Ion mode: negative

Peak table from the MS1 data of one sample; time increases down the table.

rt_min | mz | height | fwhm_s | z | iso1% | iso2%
1.25 | 116.927 | 1.3e1 | 5 | - | - | -
1.25 | 289.936 | 8.1e0 | 6 | - | - | -
1.26 | 452.040 | 4.2e1 | 3 | - | - | -
1.26 | 164.897 | 5.1e0 | 4 | - | - | -
1.27 | 504.167 | 1.0e1 | 5 | - | - | -
1.27 | 162.887 | 7.2e0 | 3 | - | - | -
1.29 | 152.899 | 2.1e1 | 7 | - | - | -
1.29 | 314.992 | 1.0e1 | 4 | - | - | -
1.29 | 158.938 | 6.1e0 | 6 | - | - | -
1.30 | 557.952 | 3.0e1 | 3 | - | - | -
1.30 | 769.075 | 5.9e0 | 4 | - | - | -
1.31 | 163.055 | 5.3e1 | 3 | - | - | -
1.31 | 643.167 | 3.8e1 | 7 | - | - | -
1.31 | 819.000 | 2.9e1 | 3 | - | - | -
1.31 | 849.006 | 8.1e0 | 3 | - | - | -
1.31 | 161.047 | 6.1e0 | 2 | - | - | -
1.31 | 430.996 | 5.1e0 | 3 | - | - | -
1.31 | 567.065 | 5.1e0 | 3 | - | - | -
1.32 | 346.047 | 4.3e1 | 3 | - | - | -
1.32 | 504.150 | 1.8e1 | 4 | - | - | -
1.32 | 177.032 | 8.1e0 | 6 | - | - | -
1.33 | 101.028 | 9.1e0 | 4 | - | - | -
1.34 | 146.048 | 7.1e0 | 3 | - | - | -
1.34 | 801.999 | 6.1e0 | 4 | - | - | -
1.34 | 173.003 | 6.1e0 | 7 | - | - | -
1.34 | 437.034 | 2.0e1 | 4 | - | - | -
1.34 | 421.055 | 3.0e0 | 5 | - | - | -
1.36 | 167.021 | 3.7e1 | 4 | - | - | -
1.36 | 183.017 | 1.9e1 | 5 | - | - | -
1.36 | 763.212 | 6.1e0 | 4 | - | - | -
1.36 | 592.867 | 5.7e0 | 5 | - | - | -
1.37 | 152.897 | 2.2e1 | 8 | - | - | -
1.37 | 438.026 | 2.1e1 | 9 | - | - | -
1.38 | 161.987 | 1.9e1 | 4 | - | - | -
1.39 | 456.947 | 4.9e1 | 5 | - | - | -
1.39 | 739.025 | 1.2e1 | 2 | - | - | -
1.40 | 341.110 | 4.3e1 | 6 | - | - | -
1.41 | 853.956 | 1.1e1 | 3 | - | - | -
1.42 | 1025.105 | 2.8e1 | 3 | - | - | -
1.42 | 707.039 | 2.0e1 | 8 | - | - | -
1.42 | 397.945 | 1.0e1 | 5 | - | - | -
1.42 | 309.080 | 9.1e0 | 4 | - | - | -
1.42 | 115.002 | 7.4e0 | 3 | - | - | -
1.43 | 565.050 | 5.8e1 | 5 | - | - | -
1.43 | 179.047 | 5.2e1 | 4 | - | - | -
1.43 | 146.040 | 1.5e1 | 7 | - | - | -
1.43 | 116.935 | 1.0e1 | 6 | - | - | -
1.44 | 668.062 | 4.9e1 | 6 | - | - | -
1.44 | 741.023 | 1.9e1 | 7 | - | - | -
1.44 | 602.999 | 1.1e1 | 4 | - | - | -
1.45 | 801.993 | 2.3e1 | 8 | - | - | -
1.45 | 817.968 | 1.0e1 | 4 | - | - | -
1.45 | 718.015 | 4.8e1 | 7 | - | - | -
1.45 | 764.042 | 3.1e1 | 4 | - | - | -
1.45 | 177.032 | 2.2e1 | 6 | - | - | -
1.45 | 720.012 | 2.1e1 | 7 | - | - | -
1.45 | 459.949 | 2.0e1 | 5 | - | - | -
1.46 | 565.037 | 4.7e1 | 5 | - | - | -
1.46 | 160.006 | 4.3e1 | 7 | - | - | -
1.46 | 493.946 | 3.3e1 | 7 | - | - | -
1.46 | 273.084 | 3.1e1 | 5 | - | - | -
1.46 | 133.008 | 6.1e0 | 5 | - | - | -
1.47 | 328.053 | 2.8e1 | 7 | - | - | -
1.47 | 652.095 | 2.7e1 | 6 | - | - | -
1.47 | 802.988 | 1.9e1 | 6 | - | - | -
1.47 | 913.257 | 1.6e1 | 4 | - | - | -
1.47 | 1064.079 | 1.1e1 | 5 | - | - | -
1.47 | 639.112 | 1.0e1 | 3 | - | - | -
1.47 | 310.047 | 9.1e0 | 4 | - | - | -
1.47 | 199.075 | 5.1e0 | 4 | - | - | -
1.48 | 637.114 | 5.6e1 | 6 | - | - | -
1.48 | 153.066 | 1.4e1 | 7 | - | - | -
1.48 | 670.064 | 1.3e1 | 6 | - | - | -
1.48 | 181.055 | 8.1e0 | 4 | - | - | -
1.49 | 457.964 | 4.6e1 | 3 | - | - | -
1.49 | 346.033 | 2.9e1 | 6 | - | - | -
1.49 | 706.028 | 2.6e1 | 4 | - | - | -
1.49 | 135.054 | 1.7e1 | 5 | - | - | -
1.49 | 183.016 | 1.7e1 | 7 | - | - | -
1.49 | 146.046 | 1.7e1 | 2 | - | - | -
1.49 | 255.074 | 1.5e1 | 5 | - | - | -
1.50 | 456.949 | 3.8e1 | 4 | - | - | -
1.50 | 315.001 | 2.5e1 | 7 | - | - | -
1.50 | 673.069 | 7.1e0 | 2 | - | - | -
1.50 | 229.022 | 6.1e0 | 3 | - | - | -
1.51 | 427.976 | 1.2e1 | 5 | - | - | -
1.51 | 396.934 | 8.2e0 | 4 | - | - | -
1.51 | 171.072 | 8.1e0 | 3 | - | - | -
1.51 | 297.119 | 7.1e0 | 4 | - | - | -
1.51 | 759.009 | 6.1e0 | 6 | - | - | -
1.51 | 503.154 | 9.1e0 | 5 | - | - | -
1.51 | 461.001 | 7.1e0 | 4 | - | - | -
1.51 | 763.001 | 5.3e0 | 5 | - | - | -
1.52 | 969.165 | 3.5e1 | 6 | - | - | -
1.52 | 145.061 | 1.7e1 | 4 | - | - | -
1.52 | 142.998 | 1.4e1 | 5 | - | - | -
1.52 | 103.921 | 7.2e0 | 3 | - | - | -
1.53 | 839.111 | 1.3e1 | 4 | - | - | -
1.54 | 565.047 | 5.5e1 | 4 | - | - | -
1.54 | 142.993 | 1.6e1 | 10 | - | - | -
1.54 | 602.976 | 8.4e0 | 5 | - | - | -
1.55 | 161.986 | 1.6e1 | 5 | - | - | -
1.55 | 112.987 | 1.1e1 | 6 | - | - | -
1.56 | 1021.133 | 3.9e1 | 6 | - | - | -
1.56 | 111.009 | 2.0e1 | 8 | - | - | -
1.57 | 137.009 | 5.3e1 | 21 | - | - | -
1.57 | 611.140 | 4.4e1 | 18 | - | - | -
1.57 | 116.015 | 8.1e0 | 6 | - | - | -
1.57 | 145.056 | 5.1e0 | 4 | - | - | -
1.58 | 440.017 | 1.7e1 | 3 | - | - | -
1.59 | 588.033 | 9.1e0 | 4 | - | - | -
1.59 | 486.924 | 4.5e0 | 6 | - | - | -
1.60 | 133.049 | 2.2e1 | 6 | - | - | -
1.60 | 341.107 | 2.2e1 | 4 | - | - | -
1.61 | 152.897 | 2.7e1 | 7 | - | - | -
1.61 | 179.997 | 6.0e0 | 4 | - | - | -
1.62 | 457.964 | 1.7e1 | 3 | - | - | -
1.62 | 540.896 | 1.3e1 | 10 | - | - | -
1.62 | 373.043 | 1.1e1 | 4 | - | - | -
1.63 | 833.018 | 4.7e1 | 7 | - | - | -
1.63 | 183.012 | 1.7e1 | 5 | - | - | -
1.63 | 586.917 | 8.1e0 | 3 | - | - | -
1.63 | 613.118 | 5.1e0 | 5 | - | - | -
1.64 | 248.845 | 1.8e1 | 7 | - | - | -
1.64 | 410.948 | 1.8e1 | 2 | - | - | -
1.64 | 134.864 | 9.1e0 | 4 | - | - | -
1.64 | 763.192 | 5.1e0 | 5 | - | - | -
1.65 | 372.043 | 3.2e1 | 4 | - | - | -
1.65 | 116.928 | 1.5e1 | 5 | - | - | -
1.65 | 184.877 | 8.1e0 | 5 | - | - | -
1.66 | 274.987 | 2.4e1 | 5 | - | - | -
1.67 | 772.992 | 1.6e1 | 6 | - | - | -
1.67 | 145.053 | 6.7e0 | 5 | - | - | -
1.67 | 717.054 | 2.0e1 | 7 | 1 | 51 | -
1.67 | 168.891 | 1.1e1 | 6 | - | - | -
1.67 | 538.912 | 6.1e0 | 4 | - | - | -
1.67 | 1114.081 | 4.1e0 | 4 | - | - | -
1.68 | 259.013 | 4.6e1 | 7 | - | - | -
1.68 | 266.892 | 3.8e1 | 3 | - | - | -
1.68 | 486.988 | 1.3e1 | 3 | - | - | -
1.68 | 417.935 | 1.1e1 | 5 | - | - | -
1.69 | 445.941 | 3.0e1 | 5 | - | - | -
1.69 | 690.015 | 1.7e1 | 3 | - | - | -
1.69 | 359.639 | 7.8e0 | 5 | - | - | -
1.69 | 164.843 | 4.9e0 | 5 | - | - | -
1.70 | 769.977 | 4.1e1 | 9 | - | - | -
1.70 | 116.016 | 1.6e1 | 5 | - | - | -
1.70 | 211.939 | 5.1e0 | 5 | - | - | -
1.70 | 240.948 | 5.1e0 | 4 | - | - | -
1.71 | 769.962 | 4.3e1 | 5 | - | - | -
1.71 | 362.025 | 3.6e1 | 9 | - | - | -
1.71 | 161.985 | 3.5e1 | 7 | - | - | -
1.71 | 355.869 | 2.2e1 | 5 | - | - | -
1.71 | 496.012 | 1.6e1 | 6 | - | - | -
1.71 | 513.975 | 1.5e1 | 5 | - | - | -
1.71 | 359.764 | 7.2e0 | 4 | - | - | -
1.72 | 785.029 | 5.1e1 | 4 | - | - | -
1.72 | 274.987 | 3.3e1 | 3 | - | - | -
1.72 | 970.179 | 1.5e1 | 4 | - | - | -
1.72 | 769.042 | 1.4e1 | 4 | - | - | -
1.73 | 284.932 | 3.7e1 | 6 | - | - | -
1.73 | 497.994 | 1.9e1 | 5 | - | - | -
1.73 | 428.956 | 1.8e1 | 5 | - | - | -
1.73 | 412.945 | 7.1e0 | 4 | - | - | -
1.73 | 355.882 | 2.3e1 | 5 | - | - | -
1.74 | 913.254 | 3.8e1 | 5 | - | - | -
1.74 | 391.032 | 2.2e1 | 5 | - | - | -
1.74 | 111.005 | 8.6e0 | 3 | - | - | -
1.74 | 160.905 | 8.0e0 | 6 | - | - | -
1.74 | 146.032 | 3.0e0 | 4 | - | - | -
1.75 | 452.033 | 2.0e1 | 5 | - | - | -
1.75 | 503.161 | 5.1e0 | 8 | - | - | -
1.75 | 510.015 | 3.0e0 | 5 | - | - | -
1.78 | 631.180 | 2.3e1 | 6 | - | - | -
1.78 | 132.865 | 6.1e0 | 4 | - | - | -
1.78 | 173.102 | 3.0e0 | 5 | - | - | -
1.78 | 102.947 | 8.1e0 | 4 | - | - | -
1.78 | 128.924 | 3.0e0 | 4 | - | - | -
1.79 | 102.056 | 1.5e1 | 4 | - | - | -
1.79 | 170.041 | 1.2e1 | 4 | - | - | -
1.80 | 128.035 | 3.3e1 | 13 | - | - | -
1.80 | 116.928 | 1.4e1 | 9 | - | - | -
1.80 | 361.953 | 1.2e1 | 5 | - | - | -
1.80 | 429.132 | 1.1e1 | 4 | - | - | -
1.82 | 360.018 | 3.0e1 | 5 | - | - | -
1.82 | 497.107 | 5.1e0 | 5 | - | - | -
1.83 | 1045.294 | 3.0e1 | 4 | - | - | -
1.83 | 103.924 | 8.4e0 | 4 | - | - | -
1.83 | 150.052 | 6.1e0 | 5 | - | - | -
1.84 | 565.047 | 2.8e1 | 6 | - | - | -
1.84 | 482.032 | 1.0e1 | 4 | - | - | -
1.84 | 402.044 | 2.3e1 | 5 | - | - | -
1.84 | 120.997 | 2.1e1 | 3 | - | - | -
1.85 | 331.948 | 3.8e1 | 3 | - | - | -
1.85 | 578.036 | 1.7e1 | 2 | - | - | -
1.85 | 152.893 | 1.3e1 | 3 | - | - | -
1.86 | 1207.364 | 3.1e1 | 5 | - | - | -
1.86 | 935.288 | 1.8e1 | 3 | - | - | -
1.86 | 130.047 | 4.1e0 | 4 | - | - | -
1.87 | 306.070 | 4.1e1 | 5 | - | - | -
1.87 | 566.044 | 8.5e0 | 6 | - | - | -
1.88 | 399.149 | 5.1e1 | 3 | - | - | -
1.88 | 309.118 | 2.9e1 | 3 | - | - | -
1.88 | 378.027 | 1.9e1 | 5 | - | - | -
1.88 | 133.020 | 5.1e0 | 4 | - | - | -
1.88 | 618.949 | 3.0e0 | 4 | - | - | -
1.89 | 180.063 | 5.3e1 | 4 | - | - | -
1.89 | 666.051 | 3.7e1 | 3 | - | - | -
1.89 | 631.157 | 4.8e1 | 4 | - | - | -
1.89 | 113.020 | 7.1e0 | 8 | - | - | -
1.90 | 137.007 | 5.1e1 | 20 | - | - | -
1.90 | 635.093 | 2.8e1 | 3 | - | - | -
1.90 | 344.036 | 2.6e1 | 3 | - | - | -
1.90 | 172.958 | 1.1e1 | 5 | - | - | -
1.90 | 733.041 | 6.1e0 | 4 | - | - | -
1.90 | 243.884 | 3.0e0 | 3 | - | - | -
1.91 | 709.105 | 2.4e1 | 5 | - | - | -
1.93 | 326.107 | 4.9e1 | 3 | - | - | -
1.93 | 1241.390 | 2.7e1 | 3 | - | - | -
1.93 | 1059.292 | 1.7e1 | 4 | - | - | -
1.93 | 338.050 | 6.1e0 | 4 | - | - | -
1.95 | 565.045 | 2.1e1 | 12 | - | - | -
1.95 | 103.923 | 1.2e1 | 3 | - | - | -
1.96 | 665.054 | 3.0e1 | 3 | - | - | -
1.96 | 102.945 | 1.0e1 | 4 | - | - | -
1.97 | 646.192 | 3.8e1 | 3 | - | - | -
1.97 | 568.079 | 1.4e1 | 4 | - | - | -
1.97 | 773.209 | 3.0e0 | 7 | - | - | -
1.98 | 480.049 | 2.2e1 | 4 | - | - | -
1.98 | 152.901 | 1.4e1 | 6 | - | - | -
1.98 | 780.215 | 4.1e0 | 5 | - | - | -
1.99 | 132.869 | 1.1e1 | 8 | - | - | -
1.99 | 179.052 | 8.5e0 | 8 | - | - | -
1.99 | 113.026 | 7.1e0 | 3 | - | - | -
2.00 | 1548.461 | 6.1e0 | 6 | - | - | -
2.00 | 548.965 | 3.7e1 | 3 | - | - | -
2.00 | 388.041 | 2.7e1 | 6 | - | - | -
2.00 | 520.042 | 1.1e1 | 5 | - | - | -
2.00 | 939.066 | 1.0e1 | 2 | - | - | -
2.01 | 502.970 | 1.7e1 | 3 | - | - | -
2.01 | 102.949 | 9.1e0 | 5 | - | - | -
2.01 | 1007.787 | 8.1e0 | 4 | - | - | -
2.03 | 134.864 | 1.5e1 | 9 | - | - | -
2.03 | 103.919 | 1.0e1 | 6 | - | - | -
2.03 | 101.023 | 6.1e0 | 4 | - | - | -
2.04 | 1008.295 | 1.3e1 | 2 | - | - | -
2.04 | 566.045 | 4.1e0 | 4 | - | - | -
2.05 | 1242.387 | 6.6e0 | 4 | - | - | -
2.06 | 545.168 | 4.7e1 | 5 | - | - | -
2.06 | 137.010 | 4.1e1 | 4 | - | - | -
2.06 | 568.070 | 3.1e1 | 3 | - | - | -
2.06 | 130.085 | 3.0e1 | 3 | - | - | -
2.06 | 133.048 | 2.3e1 | 4 | - | - | -
2.06 | 926.753 | 8.4e0 | 3 | - | - | -
2.06 | 667.022 | 7.1e0 | 6 | - | - | -
2.06 | 568.093 | 2.8e1 | 4 | - | - | -
2.06 | 358.019 | 2.5e1 | 7 | - | - | -
2.06 | 1314.356 | 7.1e0 | 4 | - | - | -
2.06 | 1466.444 | 6.1e0 | 4 | 1 | 83 | -
2.06 | 422.043 | 6.1e0 | 5 | - | - | -
2.06 | 1547.402 | 5.1e0 | 4 | - | - | -
2.06 | 1080.802 | 5.1e0 | 4 | - | - | -
2.07 | 1079.832 | 1.9e1 | 4 | - | - | -
2.08 | 1191.373 | 3.6e1 | 3 | - | - | -
2.08 | 161.045 | 2.3e1 | 8 | - | - | -
2.08 | 152.896 | 6.1e0 | 4 | - | - | -
2.09 | 369.138 | 4.3e1 | 3 | - | - | -
2.10 | 306.075 | 2.0e1 | 3 | - | - | -
2.11 | 1325.396 | 1.7e1 | 2 | - | - | -
2.11 | 183.013 | 1.7e1 | 8 | - | - | -
2.11 | 1233.356 | 1.3e1 | 7 | - | - | -
2.11 | 402.052 | 5.1e1 | 2 | - | - | -
2.11 | 613.129 | 2.4e1 | 2 | - | - | -
2.12 | 102.948 | 1.4e1 | 3 | - | - | -
2.12 | 1232.378 | 1.0e1 | 4 | - | - | -
2.12 | 665.074 | 1.0e1 | 6 | - | - | -
2.13 | 1386.409 | 1.2e1 | 4 | - | - | -
2.13 | 152.907 | 9.1e0 | 4 | - | - | -
2.14 | 777.237 | 2.0e1 | 3 | - | - | -
2.15 | 392.015 | 4.1e1 | 4 | - | - | -
2.15 | 1385.427 | 1.7e1 | 6 | - | - | -
2.16 | 116.930 | 1.1e1 | 6 | - | - | -
2.17 | 534.093 | 4.4e1 | 5 | - | - | -
2.17 | 329.083 | 1.2e1 | 3 | - | - | -
2.18 | 102.945 | 1.3e1 | 5 | - | - | -
2.18 | 450.048 | 9.1e0 | 3 | - | - | -
2.20 | 137.011 | 4.7e1 | 6 | - | - | -
2.20 | 160.894 | 5.1e0 | 4 | - | - | -
2.21 | 161.045 | 3.2e1 | 3 | - | - | -
2.21 | 396.035 | 1.9e1 | 2 | - | - | -
2.24 | 556.005 | 2.5e1 | 6 | - | - | -
2.25 | 1181.052 | 5.3e1 | 3 | - | - | -
2.26 | 1253.029 | 5.7e1 | 3 | - | - | -
2.26 | 276.985 | 5.1e1 | 4 | - | - | -
2.26 | 1169.053 | 4.6e1 | 5 | - | - | -
2.26 | 145.050 | 4.4e1 | 5 | - | - | -
2.26 | 1590.155 | 3.3e1 | 3 | - | - | -
2.26 | 1255.021 | 3.0e1 | 4 | - | - | -
2.27 | 1122.125 | 5.7e1 | 4 | - | - | -
2.27 | 1038.195 | 5.4e1 | 2 | - | - | -
2.27 | 1574.132 | 5.4e1 | 2 | - | - | -
2.27 | 1626.069 | 4.6e1 | 4 | - | - | -
2.27 | 176.001 | 4.4e1 | 5 | - | - | -
2.27 | 163.058 | 4.3e1 | 5 | - | - | -
2.27 | 1588.166 | 4.3e1 | 4 | - | - | -
2.27 | 1216.117 | 4.1e1 | 4 | - | - | -
2.27 | 128.931 | 3.5e1 | 4 | - | - | -
2.27 | 1571.625 | 3.4e1 | 3 | - | - | -
2.27 | 178.983 | 3.3e1 | 4 | - | - | -
2.27 | 763.100 | 2.1e1 | 3 | - | - | -
2.27 | 338.970 | 5.3e1 | 3 | - | - | -
2.27 | 1140.122 | 5.0e1 | 5 | - | - | -
2.27 | 1627.052 | 3.8e1 | 3 | - | - | -
2.27 | 404.022 | 3.7e1 | 4 | - | - | -
2.27 | 870.105 | 3.6e1 | 4 | - | - | -
2.27 | 292.981 | 3.5e1 | 5 | - | - | -
2.27 | 847.022 | 3.0e1 | 2 | - | - | -
2.27 | 1550.139 | 2.2e1 | 4 | - | - | -
2.27 | 1236.039 | 1.7e1 | 3 | - | - | -
2.27 | 1767.119 | 1.5e1 | 4 | - | - | -
2.28 | 1253.001 | 5.4e1 | 3 | - | - | -
2.28 | 1136.153 | 5.4e1 | 4 | 1 | 89 | -
2.28 | 1179.047 | 5.4e1 | 4 | 1 | 108 | -
2.28 | 371.025 | 4.4e1 | 3 | - | - | -
2.28 | 1590.127 | 3.5e1 | 5 | - | - | -
2.28 | 1184.060 | 3.0e1 | 4 | - | - | -
2.28 | 1518.136 | 2.6e1 | 4 | - | - | -
2.28 | 1999.112 | 2.3e1 | 3 | - | - | -
2.28 | 115.023 | 1.9e1 | 3 | - | - | -
2.28 | 1529.161 | 1.9e1 | 3 | - | - | -
2.28 | 119.031 | 1.7e1 | 4 | - | - | -
2.28 | 1511.198 | 1.3e1 | 5 | - | - | -
2.29 | 275.994 | 3.5e1 | 3 | - | - | -
2.29 | 191.996 | 3.0e1 | 5 | - | - | -
2.30 | 418.051 | 3.1e1 | 2 | - | - | -
2.30 | 1762.224 | 2.3e1 | 3 | - | - | -
2.31 | 787.057 | 3.2e1 | 5 | - | - | -
2.31 | 1016.154 | 2.1e1 | 4 | - | - | -
2.32 | 620.891 | 3.4e1 | 5 | - | - | -
2.32 | 635.953 | 3.3e1 | 3 | - | - | -
2.33 | 802.998 | 4.3e1 | 5 | - | - | -
2.33 | 147.064 | 2.7e1 | 3 | - | - | -
2.33 | 795.007 | 1.3e1 | 5 | - | - | -
2.33 | 537.119 | 3.0e1 | 3 | - | - | -
2.33 | 388.029 | 1.6e1 | 4 | - | - | -
2.34 | 1070.229 | 4.6e1 | 2 | - | - | -
2.34 | 152.895 | 3.8e1 | 4 | - | - | -
2.34 | 345.913 | 3.0e1 | 5 | - | - | -
2.35 | 611.142 | 3.1e1 | 6 | - | - | -
2.35 | 499.921 | 8.1e0 | 4 | - | - | -
2.36 | 427.959 | 1.9e1 | 4 | - | - | -
2.36 | 538.128 | 1.1e1 | 3 | - | - | -
2.37 | 116.929 | 1.6e1 | 10 | - | - | -
2.37 | 284.119 | 1.3e1 | 4 | - | - | -
2.37 | 462.948 | 4.1e0 | 4 | - | - | -
2.38 | 877.045 | 6.1e0 | 3 | - | - | -
2.38 | 837.113 | 3.4e1 | 3 | - | - | -
2.39 | 373.424 | 8.7e0 | 2 | - | - | -
2.40 | 229.020 | 6.1e0 | 5 | - | - | -
2.40 | 231.970 | 5.1e0 | 6 | - | - | -
2.41 | 119.049 | 5.8e1 | 3 | - | - | -
2.41 | 696.142 | 3.4e1 | 2 | - | - | -
2.41 | 150.030 | 1.8e1 | 4 | - | - | -
2.41 | 621.021 | 5.1e0 | 6 | - | - | -
2.43 | 191.033 | 4.3e1 | 2 | - | - | -
2.43 | 509.054 | 4.1e1 | 2 | - | - | -
2.43 | 511.039 | 8.1e0 | 4 | - | - | -
2.44 | 176.841 | 3.0e0 | 4 | - | - | -
2.45 | 161.046 | 4.4e1 | 4 | - | - | -
2.45 | 101.022 | 2.0e1 | 5 | - | - | -
2.45 | 113.023 | 1.8e1 | 2 | - | - | -
2.46 | 612.127 | 1.2e1 | 3 | - | - | -
2.46 | 115.924 | 4.1e0 | 6 | - | - | -
2.47 | 101.024 | 2.9e1 | 3 | - | - | -
2.47 | 345.010 | 7.7e0 | 6 | - | - | -
2.48 | 440.986 | 5.1e0 | 4 | - | - | -
2.51 | 134.873 | 8.7e0 | 3 | - | - | -
2.53 | 143.039 | 3.7e0 | 5 | - | - | -
2.54 | 375.050 | 3.2e1 | 4 | - | - | -
2.54 | 116.929 | 1.7e1 | 3 | - | - | -
2.54 | 287.076 | 1.7e1 | 2 | - | - | -
2.55 | 183.016 | 2.0e1 | 8 | - | - | -
2.56 | 881.968 | 2.6e1 | 3 | - | - | -
2.56 | 1240.043 | 1.4e1 | 3 | - | - | -
2.57 | 964.957 | 5.0e1 | 3 | - | - | -
2.57 | 829.062 | 4.7e1 | 4 | - | - | -
2.57 | 358.026 | 4.0e1 | 3 | - | - | -
2.57 | 894.030 | 1.4e1 | 4 | - | - | -
2.57 | 922.979 | 8.1e0 | 4 | - | - | -
2.58 | 963.945 | 4.8e1 | 3 | - | - | -
2.58 | 195.033 | 4.5e1 | 2 | - | - | -
2.58 | 227.021 | 3.8e1 | 4 | - | - | -
2.58 | 243.977 | 3.1e1 | 3 | - | - | -
2.58 | 345.905 | 2.7e1 | 4 | - | - | -
2.59 | 534.091 | 5.0e1 | 4 | - | - | -
2.59 | 863.976 | 4.3e1 | 4 | - | - | -
2.59 | 1245.050 | 3.8e1 | 3 | - | - | -
2.59 | 326.070 | 3.8e1 | 3 | - | - | -
2.59 | 405.171 | 3.1e1 | 4 | - | - | -
2.59 | 703.915 | 2.8e1 | 4 | - | - | -
